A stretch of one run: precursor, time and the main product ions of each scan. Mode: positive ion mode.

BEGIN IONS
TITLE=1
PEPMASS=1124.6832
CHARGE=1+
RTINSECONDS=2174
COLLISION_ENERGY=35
1066.6088 100
1065.6497 81
1106.6390 25
1105.6958 20
994.5327 7
995.5704 7
1038.6973 3
1037.6208 3
1096.7205 3
1095.6584 3
863.5011 2
864.5221 2
898.6248 2
1062.7410 1
END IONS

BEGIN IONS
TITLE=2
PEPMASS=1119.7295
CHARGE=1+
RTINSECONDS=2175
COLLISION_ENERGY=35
340.3747 100
908.3412 90
795.4648 86
823.0327 79
736.6311 75
782.3369 70
1083.8091 66
863.7964 56
768.1555 54
986.6011 52
833.6018 47
970.2986 41
1002.6383 38
1074.8389 31
END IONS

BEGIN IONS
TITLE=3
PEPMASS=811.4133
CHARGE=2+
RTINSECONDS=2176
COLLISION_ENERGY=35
736.9918 100
680.0484 74
736.2933 69
788.1210 25
1164.5748 21
722.5892 18
1165.5767 15
680.9101 14
665.8372 12
1065.4459 11
666.6489 10
793.6534 9
1221.5326 8
1066.5233 8
END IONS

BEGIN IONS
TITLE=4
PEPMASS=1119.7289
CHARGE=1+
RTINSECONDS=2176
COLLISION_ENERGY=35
1091.4371 100
808.3785 71
1038.1941 68
1021.1873 65
1037.5630 64
849.6992 61
645.6293 56
579.2277 51
721.3212 49
834.6288 44
837.3669 43
639.5729 42
1092.0720 41
990.6818 40
END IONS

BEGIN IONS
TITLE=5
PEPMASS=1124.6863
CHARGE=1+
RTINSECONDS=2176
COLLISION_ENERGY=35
1066.6509 100
1065.7021 84
1106.6565 26
1105.6577 19
995.7080 7
994.6134 5
1096.6597 5
1038.6877 4
1037.6804 3
1095.6143 3
863.5677 3
1062.7993 2
899.7020 2
864.6239 2
END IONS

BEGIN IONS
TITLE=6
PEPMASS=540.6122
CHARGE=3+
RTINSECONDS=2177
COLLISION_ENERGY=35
522.2027 100
523.1757 75
471.8766 46
407.3191 41
473.4983 39
442.0496 30
513.3281 30
157.2693 30
860.6284 27
360.3583 25
529.2686 23
449.2230 22
497.0362 22
434.2921 22
END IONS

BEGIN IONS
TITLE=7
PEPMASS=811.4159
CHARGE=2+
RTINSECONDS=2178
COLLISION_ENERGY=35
736.6629 100
680.1850 47
737.4665 24
1164.4973 15
788.5728 14
666.1883 14
1165.5276 14
681.0054 12
723.0885 9
793.2124 6
793.9224 6
1065.4630 6
1221.5402 5
787.7984 5
END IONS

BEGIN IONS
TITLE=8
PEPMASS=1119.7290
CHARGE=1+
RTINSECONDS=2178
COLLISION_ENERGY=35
990.4590 100
955.9458 88
645.1453 73
957.3519 68
706.6725 60
649.8979 54
736.7079 33
759.4594 29
END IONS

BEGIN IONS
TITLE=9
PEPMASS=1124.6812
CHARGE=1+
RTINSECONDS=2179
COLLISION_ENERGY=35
1065.6619 100
1066.6387 94
1105.6599 24
1106.6313 22
995.7196 7
994.5420 7
1038.6731 4
1095.6431 4
1037.6597 4
1096.6063 3
863.4646 2
898.6189 2
864.4197 2
1062.5325 2
END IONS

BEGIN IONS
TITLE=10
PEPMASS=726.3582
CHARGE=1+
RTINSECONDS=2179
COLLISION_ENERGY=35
613.4127 100
708.2482 97
707.4617 95
596.5444 94
627.5508 69
609.3669 64
465.3160 35
685.4913 32
693.9771 31
703.0987 28
574.8732 22
626.7842 21
689.5416 19
385.3404 18
END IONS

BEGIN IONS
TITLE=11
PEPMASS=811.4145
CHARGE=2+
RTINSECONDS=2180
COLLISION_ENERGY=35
736.6401 100
680.4667 32
737.4420 23
788.1576 21
679.8279 21
666.1630 15
1164.5375 14
1165.5819 12
722.9988 10
793.2596 6
801.8727 6
1065.5076 6
1221.5538 6
722.3607 6
END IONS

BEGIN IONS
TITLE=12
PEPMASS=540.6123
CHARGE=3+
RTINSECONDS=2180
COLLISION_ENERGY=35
440.1819 100
531.0360 89
498.3457 82
522.3406 70
578.9984 67
327.1805 62
386.1302 58
462.4697 49
562.3961 37
187.3403 35
681.6376 30
362.2513 29
510.6183 27
331.2596 25
END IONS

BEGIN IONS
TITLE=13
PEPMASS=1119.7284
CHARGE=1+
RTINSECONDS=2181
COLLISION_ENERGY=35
1101.6053 100
939.5442 61
1086.9424 58
810.8762 45
1021.8802 45
957.3135 42
474.8050 31
928.8528 28
828.4883 24
837.3678 24
1091.7751 16
760.3882 15
1060.3521 8
END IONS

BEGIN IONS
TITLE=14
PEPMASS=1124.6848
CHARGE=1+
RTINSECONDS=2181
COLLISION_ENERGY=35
1066.6033 100
1065.6226 64
1106.6365 24
1105.6536 15
995.6050 8
994.5991 5
1038.6196 4
1096.6116 4
863.5120 3
1037.6013 3
1095.5963 3
864.6351 2
899.5682 2
1067.6108 2
END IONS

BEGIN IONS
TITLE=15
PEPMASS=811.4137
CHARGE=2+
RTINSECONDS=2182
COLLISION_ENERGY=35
736.6497 100
680.1307 50
737.4702 24
788.5257 20
722.7734 15
1165.5988 15
666.4974 13
1164.5200 12
680.9865 12
1065.4954 6
665.7501 6
1221.6392 5
1066.5032 5
1166.5255 5
END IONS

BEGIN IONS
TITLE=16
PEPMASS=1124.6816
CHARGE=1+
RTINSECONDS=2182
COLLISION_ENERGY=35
1066.6370 100
1065.6060 49
1106.6753 23
1105.8342 14
995.6316 7
994.6216 5
1096.6393 4
1038.6416 3
864.5953 2
899.5532 2
1095.5392 2
1037.5604 2
949.6222 2
863.5018 1
END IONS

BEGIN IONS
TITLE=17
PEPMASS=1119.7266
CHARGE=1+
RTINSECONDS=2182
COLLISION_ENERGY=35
1088.2141 100
747.3605 46
849.5381 25
877.8138 23
1093.0085 22
631.8565 16
779.5289 16
683.4509 11
335.3365 10
956.8994 8
END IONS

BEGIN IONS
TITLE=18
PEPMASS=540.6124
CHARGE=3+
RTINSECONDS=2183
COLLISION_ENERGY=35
519.4309 100
523.0737 61
355.6769 52
522.4711 48
393.1498 42
327.3256 38
441.2167 31
505.7924 29
513.3172 21
398.0608 20
417.1846 20
457.3076 19
314.3523 19
282.1199 17
END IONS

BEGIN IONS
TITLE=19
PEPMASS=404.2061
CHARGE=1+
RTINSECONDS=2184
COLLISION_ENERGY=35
387.0430 100
344.3981 21
329.3080 16
318.1904 15
277.8016 9
241.1635 3
390.3713 3
282.9725 2
END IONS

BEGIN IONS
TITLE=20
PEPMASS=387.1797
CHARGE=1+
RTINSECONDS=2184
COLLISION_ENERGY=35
281.0479 100
262.9900 51
127.1156 35
119.1213 33
265.1619 31
233.0998 20
145.1726 15
137.0258 10
223.2564 8
185.1398 6
245.1707 6
369.1967 6
157.1792 4
215.0158 3
END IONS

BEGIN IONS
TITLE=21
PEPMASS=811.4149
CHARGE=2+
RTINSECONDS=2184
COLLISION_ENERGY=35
736.6949 100
680.5062 42
679.7480 18
737.5042 18
788.2075 17
1164.6135 16
1165.5464 12
666.0889 12
722.7853 11
793.6356 9
789.0330 7
1221.4933 6
1066.4191 6
1065.3728 5
END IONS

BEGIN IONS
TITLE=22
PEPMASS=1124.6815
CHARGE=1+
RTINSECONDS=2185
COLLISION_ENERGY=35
1065.6270 100
1066.6095 97
1106.6346 25
1105.6230 23
995.6533 7
994.5979 6
1037.7108 4
1038.7375 4
1096.6320 3
1095.5570 3
863.4985 3
864.5520 2
898.5848 2
1067.5798 2
END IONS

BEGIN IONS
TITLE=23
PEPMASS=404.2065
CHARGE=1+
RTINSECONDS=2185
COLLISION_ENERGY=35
387.1388 100
396.2858 4
385.8397 3
281.0741 2
369.0315 2
END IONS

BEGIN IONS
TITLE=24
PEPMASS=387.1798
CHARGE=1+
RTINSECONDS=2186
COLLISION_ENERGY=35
281.1320 100
263.0696 64
127.0180 43
265.1505 38
119.1495 37
369.2185 31
232.9970 22
245.0206 17
145.1683 12
137.1317 10
214.7748 7
223.1591 6
203.1833 4
157.1481 2
END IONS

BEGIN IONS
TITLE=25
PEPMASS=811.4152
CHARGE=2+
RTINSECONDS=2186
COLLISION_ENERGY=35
736.9728 100
680.4950 51
736.2803 36
788.2093 25
679.7800 20
793.5369 17
1165.5714 15
1164.5676 14
722.6199 13
666.1965 12
788.9965 8
1066.4760 8
1222.6172 8
1221.5936 7
END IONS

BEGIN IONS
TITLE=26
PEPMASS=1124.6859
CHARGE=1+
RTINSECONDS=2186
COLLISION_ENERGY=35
1066.6335 100
1065.6074 66
1106.6489 26
1105.6743 16
995.6025 7
994.5586 5
1038.7043 5
1096.7479 4
1095.6848 2
863.5354 2
1037.6652 2
864.6030 2
899.4730 2
1062.8906 1
END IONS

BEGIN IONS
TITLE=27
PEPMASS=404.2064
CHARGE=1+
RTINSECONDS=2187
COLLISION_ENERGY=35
387.0103 100
369.2688 1
END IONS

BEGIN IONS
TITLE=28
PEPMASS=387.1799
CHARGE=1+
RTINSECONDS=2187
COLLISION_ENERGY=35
281.0186 100
263.1141 62
119.0963 33
127.0273 25
369.0827 24
265.1613 23
233.0765 20
245.1064 12
145.1086 11
137.1669 11
202.9047 6
221.1125 4
223.0685 3
129.0230 2
END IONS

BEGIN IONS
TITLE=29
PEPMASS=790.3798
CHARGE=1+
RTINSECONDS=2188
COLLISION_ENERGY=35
772.7650 100
691.8498 84
558.8469 73
659.4677 58
771.3802 48
715.6505 40
576.7648 38
445.2401 36
564.5191 35
383.2499 32
505.4345 30
674.7363 28
266.9824 25
353.1537 23
END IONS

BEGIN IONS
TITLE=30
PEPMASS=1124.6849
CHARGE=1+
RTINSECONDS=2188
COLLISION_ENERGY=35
1066.6241 100
1065.6414 77
1106.6187 25
1105.6462 17
995.7026 7
994.5544 7
1037.6632 4
1096.7231 3
1038.7174 3
1095.7334 3
863.5648 2
864.5562 2
1061.6860 1
1062.6886 1
END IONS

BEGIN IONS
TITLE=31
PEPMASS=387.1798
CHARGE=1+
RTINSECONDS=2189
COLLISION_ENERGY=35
281.0105 100
263.1194 68
127.1291 46
265.1575 43
119.0375 41
245.0667 24
233.0971 21
369.1941 21
144.9080 17
137.1183 14
214.7861 8
203.1395 7
223.0729 4
157.1552 2
END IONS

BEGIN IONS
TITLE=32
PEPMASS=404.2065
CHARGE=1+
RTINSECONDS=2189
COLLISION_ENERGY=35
387.0421 100
386.4325 7
281.2209 4
369.1331 1
267.1459 1
END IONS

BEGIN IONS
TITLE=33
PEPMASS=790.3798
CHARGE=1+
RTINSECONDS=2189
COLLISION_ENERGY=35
559.5023 100
627.9960 49
708.5088 40
772.1738 33
714.6246 32
766.8954 32
659.7461 23
626.3986 22
418.3336 20
777.9879 20
497.3447 19
756.0536 18
573.5775 16
682.3491 16
END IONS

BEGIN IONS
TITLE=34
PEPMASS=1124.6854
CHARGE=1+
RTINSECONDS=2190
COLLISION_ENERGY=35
1066.6187 100
1065.6190 43
1106.6857 22
1105.8706 12
995.5247 7
1038.6295 4
994.5551 4
1096.6152 4
864.4143 2
1095.8174 2
1067.7234 1
1062.7258 1
899.4427 1
898.5778 1
END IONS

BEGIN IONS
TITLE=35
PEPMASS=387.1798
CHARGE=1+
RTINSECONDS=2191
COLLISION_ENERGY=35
281.0934 100
263.0189 52
127.1462 36
119.1625 30
265.0854 27
233.0956 22
369.0574 19
145.1301 14
245.0782 12
203.1260 8
215.0858 3
185.0857 3
214.0597 2
283.2133 2
END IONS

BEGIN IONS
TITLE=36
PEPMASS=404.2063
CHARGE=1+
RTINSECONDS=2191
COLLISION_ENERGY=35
387.0885 100
369.0651 1
END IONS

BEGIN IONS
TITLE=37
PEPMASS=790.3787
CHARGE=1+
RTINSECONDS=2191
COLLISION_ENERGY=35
772.4528 100
559.5028 65
293.3172 43
292.1800 42
511.2559 37
521.5037 29
628.5319 27
619.4736 25
574.8834 21
647.2990 21
644.8832 20
634.2363 16
512.2828 16
678.4205 15
END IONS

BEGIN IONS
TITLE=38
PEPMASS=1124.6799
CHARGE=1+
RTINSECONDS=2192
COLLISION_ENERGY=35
1066.6396 100
1065.6792 87
1106.6277 25
1105.6632 18
995.7217 7
994.6183 7
1038.6777 4
1096.6448 4
1095.5833 3
863.5239 2
1037.6455 2
864.4878 2
1061.7646 2
898.5299 2
END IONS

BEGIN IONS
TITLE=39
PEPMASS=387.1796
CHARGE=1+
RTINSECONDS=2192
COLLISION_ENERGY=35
281.1404 100
263.1017 66
265.1371 34
369.1790 27
232.9969 20
245.0431 16
137.1602 13
145.1040 9
203.1947 5
157.2021 2
223.1113 2
185.2181 1
342.1689 1
END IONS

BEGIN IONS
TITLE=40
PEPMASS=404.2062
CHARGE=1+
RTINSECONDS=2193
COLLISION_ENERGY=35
387.0143 100
369.2206 2
266.9774 1
END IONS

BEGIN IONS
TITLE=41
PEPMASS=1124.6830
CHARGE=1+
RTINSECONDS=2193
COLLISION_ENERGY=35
1066.6672 100
1065.6835 96
1106.6108 26
1105.6505 23
995.6301 8
994.6101 7
1038.6700 4
1096.5696 4
1037.6219 3
863.5468 3
1095.5889 3
1061.6550 2
898.5978 2
864.5957 2
END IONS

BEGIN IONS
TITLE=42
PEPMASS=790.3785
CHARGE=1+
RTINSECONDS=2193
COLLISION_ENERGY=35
772.3200 100
293.3513 73
292.2238 63
677.6888 63
668.8636 43
707.5321 42
692.2493 42
758.7557 41
771.2519 36
554.7128 34
695.5690 33
727.4441 31
628.0895 28
451.0444 27
END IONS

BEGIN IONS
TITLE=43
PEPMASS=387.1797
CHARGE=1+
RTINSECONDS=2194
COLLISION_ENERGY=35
281.0780 100
262.9819 67
265.1277 39
119.0974 38
127.1544 37
232.9685 18
145.0803 17
369.1785 15
245.0646 12
137.0045 11
202.9342 5
172.9185 4
215.1333 4
223.2238 3
END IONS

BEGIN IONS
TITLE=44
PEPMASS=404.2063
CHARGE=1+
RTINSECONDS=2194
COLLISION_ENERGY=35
396.3023 100
386.1103 59
287.2158 43
387.1291 38
284.2118 28
330.1720 23
250.2154 20
377.1118 17
373.0177 7
END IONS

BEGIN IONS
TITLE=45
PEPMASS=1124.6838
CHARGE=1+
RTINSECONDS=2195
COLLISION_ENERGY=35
1065.6682 100
1066.6256 89
1105.6450 24
1106.6655 23
995.6105 7
994.6610 6
1037.7126 4
1096.5739 4
1095.5872 3
1038.6672 3
863.5316 2
898.5201 2
864.5657 2
1067.6454 2
END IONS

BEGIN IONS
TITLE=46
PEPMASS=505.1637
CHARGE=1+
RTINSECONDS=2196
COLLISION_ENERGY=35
253.0796 100
487.1302 57
487.8582 15
469.3055 13
302.3525 13
342.8763 12
459.2597 11
471.5091 11
337.1647 10
385.2802 10
282.9243 10
341.4032 10
398.0949 8
399.2290 8
END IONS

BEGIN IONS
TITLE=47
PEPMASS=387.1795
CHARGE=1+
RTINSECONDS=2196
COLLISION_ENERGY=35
281.1289 100
262.9980 49
127.0824 37
119.0914 30
265.2104 25
245.1176 23
232.8992 17
369.2400 16
202.9545 7
145.0164 7
173.2159 6
137.1447 5
309.3711 5
215.0575 4
END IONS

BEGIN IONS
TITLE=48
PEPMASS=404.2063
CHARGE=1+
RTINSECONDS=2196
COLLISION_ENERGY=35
386.7089 100
195.1155 48
354.9189 47
329.2292 23
253.0695 19
285.3161 18
360.3733 17
376.0991 17
375.2081 10
332.1305 8
314.2700 7
262.2178 2
END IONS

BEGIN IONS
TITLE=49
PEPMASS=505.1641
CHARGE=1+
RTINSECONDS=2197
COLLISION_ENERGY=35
253.1250 100
388.1771 28
487.3843 24
163.9294 11
497.0164 10
411.2235 9
340.3712 9
248.8236 7
434.3288 7
485.1057 6
357.9567 6
330.1167 6
469.4959 6
162.9573 5
END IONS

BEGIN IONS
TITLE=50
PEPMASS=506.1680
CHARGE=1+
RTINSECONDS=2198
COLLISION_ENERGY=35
253.2430 100
254.1340 43
487.4625 25
251.1861 12
193.9034 10
472.1222 9
463.0915 7
306.2112 7
477.3043 6
337.3637 6
287.2305 6
249.1057 6
443.1071 5
366.8632 5
END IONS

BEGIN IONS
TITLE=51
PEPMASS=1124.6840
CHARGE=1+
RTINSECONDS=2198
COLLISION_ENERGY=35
1066.5979 100
1065.6431 91
1106.5997 23
1105.6316 22
995.6975 8
994.6152 8
1038.7244 4
1096.7004 4
1037.6512 3
1095.5630 3
863.5508 2
1067.6982 2
898.5560 2
864.6713 2
END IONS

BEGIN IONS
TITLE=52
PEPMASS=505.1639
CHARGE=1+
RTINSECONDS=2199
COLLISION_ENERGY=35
253.1854 100
487.3236 39
254.1581 35
337.3898 34
347.2056 27
486.4949 27
363.3016 24
229.0423 23
171.0557 22
357.2349 19
411.4611 18
459.1571 18
377.2185 16
150.9967 15
END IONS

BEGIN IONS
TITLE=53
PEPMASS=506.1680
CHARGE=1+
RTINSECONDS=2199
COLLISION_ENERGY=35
254.1805 100
253.1301 100
488.1046 5
487.2346 4
277.2317 3
193.2473 2
333.1235 2
443.2962 2
463.0227 2
307.2291 2
260.9374 2
249.0618 1
473.2620 1
354.1069 1
END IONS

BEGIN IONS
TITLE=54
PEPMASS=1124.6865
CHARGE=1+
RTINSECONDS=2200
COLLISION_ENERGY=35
1066.6277 100
1065.6638 60
1106.6278 25
1105.6295 13
995.6339 7
994.6191 5
1038.6338 4
1096.6477 3
1095.7368 2
864.4822 2
1037.6340 2
1067.6294 2
899.7074 2
1062.7281 1
END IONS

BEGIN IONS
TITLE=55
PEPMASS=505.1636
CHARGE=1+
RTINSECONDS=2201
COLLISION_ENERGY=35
253.2327 100
415.4001 73
487.4154 70
193.1830 67
431.1507 61
428.8155 60
283.2664 54
459.3542 53
460.4987 48
307.1024 45
201.1419 42
413.7681 40
376.8886 38
259.1285 37
END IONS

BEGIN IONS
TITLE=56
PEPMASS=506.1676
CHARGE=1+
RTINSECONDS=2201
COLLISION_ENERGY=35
254.1665 100
253.0880 85
488.3086 7
489.5294 2
487.4272 2
395.4420 2
227.2725 2
470.1791 2
289.7184 2
333.2317 2
389.0733 1
461.3766 1
407.4458 1
411.4043 1
END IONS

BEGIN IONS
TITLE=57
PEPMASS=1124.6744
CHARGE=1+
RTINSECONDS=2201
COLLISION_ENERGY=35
1066.6530 100
1065.6935 61
1106.5676 25
1105.6282 14
995.6010 7
994.5896 5
1096.6494 4
1038.6772 3
1037.8521 2
863.5093 2
1095.5935 2
1067.7761 2
864.4387 1
898.6039 1
END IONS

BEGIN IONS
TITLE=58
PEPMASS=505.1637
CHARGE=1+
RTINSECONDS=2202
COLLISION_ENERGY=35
252.8652 100
482.5464 99
487.5457 91
486.9337 84
460.9580 55
407.3870 50
211.1236 47
462.8427 44
305.2233 44
193.2446 41
432.1971 40
293.0160 36
358.4176 35
376.0371 32
END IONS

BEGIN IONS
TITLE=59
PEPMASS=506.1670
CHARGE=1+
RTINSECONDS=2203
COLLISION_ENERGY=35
253.1140 100
254.2070 92
487.2303 2
339.2905 2
391.0666 1
227.1806 1
249.2906 1
488.3752 1
306.8008 1
END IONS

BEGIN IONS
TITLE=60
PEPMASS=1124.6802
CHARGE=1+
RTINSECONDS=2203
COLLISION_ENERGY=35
1065.7185 100
1066.6268 85
1105.6804 22
1106.6646 20
994.5815 7
995.6184 6
1095.6545 4
1096.6750 3
1038.6350 3
1037.6533 3
863.4520 3
864.6509 2
898.5775 2
1061.7097 1
END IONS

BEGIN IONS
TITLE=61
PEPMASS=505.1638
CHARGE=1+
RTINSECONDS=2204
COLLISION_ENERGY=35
487.3580 100
253.2427 60
401.7062 34
337.1486 33
440.2972 29
440.9957 27
387.3114 27
449.5220 21
313.2597 21
379.1935 19
189.0141 19
472.3860 19
460.2438 18
238.8829 17
END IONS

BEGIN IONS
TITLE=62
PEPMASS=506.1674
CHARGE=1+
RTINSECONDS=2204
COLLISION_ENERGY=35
254.1454 100
253.1608 85
488.3401 6
449.2066 4
392.9949 4
365.0985 4
460.9280 3
442.3117 2
249.1572 2
487.5092 2
470.3474 2
359.1465 2
262.1920 2
183.1648 2
END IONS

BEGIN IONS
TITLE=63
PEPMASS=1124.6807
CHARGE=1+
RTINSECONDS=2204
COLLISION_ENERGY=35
1065.6912 100
1066.6365 92
1106.6671 22
1105.6848 21
994.5598 8
995.5990 7
1037.6731 4
1096.6912 4
1095.6116 4
1038.5918 3
864.5756 3
863.5038 2
898.5480 2
1062.7749 1
END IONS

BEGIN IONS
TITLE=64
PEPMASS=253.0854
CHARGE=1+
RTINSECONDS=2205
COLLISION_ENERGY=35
151.1634 100
238.1452 12
129.1021 6
152.0317 4
167.2052 3
239.2664 3
196.9941 3
164.9982 2
225.2174 2
130.1068 2
194.2199 2
107.0814 2
179.1949 1
103.0980 1
END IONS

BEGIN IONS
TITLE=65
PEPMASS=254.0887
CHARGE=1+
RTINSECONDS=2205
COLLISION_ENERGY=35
151.1503 100
152.1418 92
239.1898 43
225.8318 24
130.1365 15
198.1743 14
168.0720 7
153.0919 7
129.1096 7
107.1286 6
171.9469 4
102.9243 4
213.1663 3
170.1417 3
END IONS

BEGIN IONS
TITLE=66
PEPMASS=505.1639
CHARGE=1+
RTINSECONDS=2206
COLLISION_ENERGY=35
253.1851 100
487.1026 65
449.1724 33
488.8833 30
337.1127 29
377.1403 19
431.2983 16
376.4598 14
193.0176 13
469.4684 12
159.1636 12
314.0848 12
357.2662 10
167.1149 10
END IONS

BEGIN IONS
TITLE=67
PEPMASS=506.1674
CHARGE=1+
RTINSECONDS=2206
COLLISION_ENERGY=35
254.2228 100
253.3113 47
489.5066 42
432.2069 32
488.2607 29
430.8389 17
320.7858 17
439.1792 16
331.8979 16
347.1774 15
478.0370 12
348.0751 11
308.2205 10
300.1339 9
END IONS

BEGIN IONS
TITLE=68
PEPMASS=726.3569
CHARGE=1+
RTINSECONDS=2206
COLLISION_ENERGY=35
613.3935 100
596.3810 71
627.3923 63
609.4174 60
708.3951 52
707.1938 36
608.2298 33
628.5667 21
690.5963 14
351.2947 13
371.4227 12
645.8987 11
612.3530 11
591.3023 10
END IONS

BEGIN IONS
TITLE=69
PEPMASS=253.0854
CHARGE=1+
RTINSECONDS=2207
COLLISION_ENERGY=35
151.1183 100
197.1981 13
238.1770 13
129.0723 13
225.1978 8
123.1023 6
239.1600 5
198.2065 5
167.1172 4
226.1733 4
185.0898 3
105.0386 3
107.1308 2
154.1374 2
END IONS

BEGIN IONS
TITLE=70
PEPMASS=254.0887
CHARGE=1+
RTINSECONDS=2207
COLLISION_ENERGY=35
152.0499 100
151.1481 87
239.0634 31
180.1638 13
130.0021 8
198.1481 7
226.1362 6
166.1029 5
219.2028 4
152.9535 4
186.1136 4
170.0425 3
132.9547 2
212.2500 2
END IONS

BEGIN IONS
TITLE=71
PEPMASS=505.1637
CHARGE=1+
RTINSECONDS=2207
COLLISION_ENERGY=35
253.1923 100
473.3409 14
487.2244 13
486.1167 10
358.3481 7
228.0751 7
392.4690 5
144.8911 5
337.0860 5
308.1530 5
193.1221 4
276.8320 4
386.0824 3
461.5554 3
END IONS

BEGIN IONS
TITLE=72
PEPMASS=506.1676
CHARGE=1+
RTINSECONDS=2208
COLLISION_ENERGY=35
253.1206 100
254.0968 38
488.2338 18
338.2634 17
487.4393 12
277.1890 11
446.3468 9
476.2236 8
432.1299 8
316.6916 7
195.2320 7
443.7035 7
471.4636 7
279.1938 6
END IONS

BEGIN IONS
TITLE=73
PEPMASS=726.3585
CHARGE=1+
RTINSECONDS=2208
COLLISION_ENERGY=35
613.3620 100
627.2584 56
707.9966 53
609.4386 45
596.3632 43
628.4328 22
511.9009 16
333.2548 15
610.5610 15
689.7872 14
553.2346 13
706.9852 11
488.4749 10
708.6603 10
END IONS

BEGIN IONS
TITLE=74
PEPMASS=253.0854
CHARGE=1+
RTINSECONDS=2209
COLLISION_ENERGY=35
151.0258 100
238.2048 24
179.0256 3
105.0872 2
239.1222 2
152.0062 2
217.7535 2
191.2096 1
143.1126 1
184.8783 1
END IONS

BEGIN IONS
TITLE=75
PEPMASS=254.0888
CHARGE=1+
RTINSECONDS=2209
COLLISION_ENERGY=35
152.0665 100
151.0249 92
239.1051 27
226.1448 17
153.1653 12
130.1680 11
198.1912 11
180.1867 10
237.0465 8
183.2359 7
179.2107 6
185.0566 5
236.1920 5
132.0553 5
END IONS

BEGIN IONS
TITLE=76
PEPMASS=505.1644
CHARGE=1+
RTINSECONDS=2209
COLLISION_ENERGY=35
253.2212 100
487.0312 71
473.1227 37
475.3426 20
495.7856 19
449.4504 13
375.4001 11
433.7294 10
357.8845 10
348.3608 9
251.2867 8
359.4297 8
167.2035 8
261.2806 7
END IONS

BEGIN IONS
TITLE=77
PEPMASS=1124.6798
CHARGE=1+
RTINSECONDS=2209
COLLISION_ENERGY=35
1066.6052 100
1065.6328 84
1106.5798 25
1105.6284 19
995.6987 7
994.6104 7
1038.7207 5
1096.6189 4
1095.6113 3
863.3638 3
1037.7484 3
864.5613 2
1062.5225 1
1067.6564 1
END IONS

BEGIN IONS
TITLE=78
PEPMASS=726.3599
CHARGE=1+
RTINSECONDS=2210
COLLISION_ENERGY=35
613.3325 100
627.4120 59
596.2401 49
708.2299 44
609.3918 29
707.3541 23
614.2701 16
628.2321 15
333.2829 11
645.6605 7
537.2327 6
697.4785 5
685.3334 5
608.7850 4
END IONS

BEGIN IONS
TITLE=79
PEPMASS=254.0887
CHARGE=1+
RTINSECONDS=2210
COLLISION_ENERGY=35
152.1638 100
151.1254 68
239.1360 11
130.1728 10
198.1872 7
179.9996 5
237.8939 4
116.0146 4
167.9449 4
145.1474 3
148.1738 2
141.0070 2
153.1293 1
218.9792 1
END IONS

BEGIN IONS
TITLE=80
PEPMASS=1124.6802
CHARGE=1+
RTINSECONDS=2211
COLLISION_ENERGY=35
1066.6083 100
1065.6718 44
1106.6219 27
1105.6443 8
995.6829 7
994.5673 4
1096.7526 3
1037.8359 2
1038.6525 2
1095.7172 2
864.4399 2
1067.6062 1
1062.9595 1
899.6003 1
END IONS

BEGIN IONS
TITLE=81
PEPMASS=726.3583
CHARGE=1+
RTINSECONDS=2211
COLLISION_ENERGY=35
627.5962 100
613.3944 66
609.2401 63
628.4944 55
708.4144 51
707.3152 47
596.5982 32
658.4272 32
657.3892 31
564.2850 28
685.1664 23
333.0735 22
584.7683 19
597.6114 17
END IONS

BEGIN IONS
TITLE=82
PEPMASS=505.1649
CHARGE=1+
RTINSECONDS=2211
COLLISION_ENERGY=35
487.2173 100
253.1674 23
488.3252 22
438.9354 17
307.1865 15
249.3085 13
351.2479 13
365.6612 13
477.2456 12
489.7951 12
375.1480 11
241.2644 11
276.1508 11
283.1096 10
END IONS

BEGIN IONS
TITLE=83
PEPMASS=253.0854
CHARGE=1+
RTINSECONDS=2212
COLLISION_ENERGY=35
151.1202 100
129.1305 26
239.2216 17
225.0965 15
212.1588 8
238.0571 5
167.1939 3
153.9722 3
183.1794 3
152.1472 3
194.1388 1
226.0408 1
103.0089 1
END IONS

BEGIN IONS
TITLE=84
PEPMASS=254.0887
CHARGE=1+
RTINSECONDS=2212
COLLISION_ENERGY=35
151.0768 100
152.0319 69
239.2091 47
167.9776 13
226.2864 12
198.0246 12
240.1886 12
130.0304 11
186.1470 8
236.1479 5
170.1045 4
169.1947 4
103.0024 3
219.1485 3
END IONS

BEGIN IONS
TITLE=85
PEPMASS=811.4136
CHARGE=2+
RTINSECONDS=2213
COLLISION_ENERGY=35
736.6370 100
680.0611 55
737.4282 18
788.1401 17
1164.5349 15
666.0347 13
1165.5504 13
722.6644 12
681.0080 11
793.2271 8
1065.5100 7
1066.5452 6
1222.6870 6
1221.5646 6
END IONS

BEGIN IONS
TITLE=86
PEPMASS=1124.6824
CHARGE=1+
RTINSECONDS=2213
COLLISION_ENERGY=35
1065.6669 100
1066.6327 95
1106.6798 25
1105.6416 25
995.6082 7
994.5355 7
1095.6176 5
1038.7515 4
1037.6165 4
1096.7209 3
863.4407 2
864.4758 2
898.5811 2
1062.7037 2
END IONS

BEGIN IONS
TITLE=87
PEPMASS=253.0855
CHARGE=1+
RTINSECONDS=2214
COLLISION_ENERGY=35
151.0561 100
152.1176 10
129.1564 7
238.0423 7
239.1730 7
167.0795 4
169.1627 4
123.0810 3
185.0879 3
179.2206 2
211.0382 2
182.0934 2
210.2138 2
183.2234 2
END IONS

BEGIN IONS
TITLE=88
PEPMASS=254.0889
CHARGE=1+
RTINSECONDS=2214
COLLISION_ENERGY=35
152.1620 100
151.0947 77
239.2192 36
130.1632 20
219.2183 14
129.1678 14
198.1323 12
168.2052 11
226.0688 10
153.0578 8
186.2030 7
167.1765 5
237.9963 5
183.2190 5
END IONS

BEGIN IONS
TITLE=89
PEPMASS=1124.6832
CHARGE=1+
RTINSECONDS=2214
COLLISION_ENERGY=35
1066.6407 100
1065.6414 51
1106.6539 24
1105.6675 12
995.6128 6
994.5596 4
1038.6760 3
1096.7495 3
864.6061 2
1095.7180 2
1067.5979 2
863.4948 2
1062.7515 2
1037.5940 1
END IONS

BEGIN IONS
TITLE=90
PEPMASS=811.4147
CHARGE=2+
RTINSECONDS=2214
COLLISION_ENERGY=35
736.5704 100
680.4727 32
679.8071 27
788.1425 19
737.4930 17
1164.5007 16
722.6857 13
666.0705 12
1165.5450 11
793.5455 9
1065.4996 6
1221.5400 6
1222.5466 5
801.7870 5
END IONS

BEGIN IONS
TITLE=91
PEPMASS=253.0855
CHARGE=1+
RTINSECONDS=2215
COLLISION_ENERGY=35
151.0656 100
238.0443 21
129.1133 12
225.1575 9
239.1155 7
197.1362 6
185.2017 4
152.1580 4
210.0301 4
179.2253 3
166.1855 2
164.9871 2
183.0767 2
226.0367 2
END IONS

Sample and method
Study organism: Brassica oleracea var. capitata
Instrument: LTQ-FT (Thermo Fisher Scientific)
This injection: cultivar: Kanpachi; tissue: leaf; organism: Brassica oleracea var. capitata
Data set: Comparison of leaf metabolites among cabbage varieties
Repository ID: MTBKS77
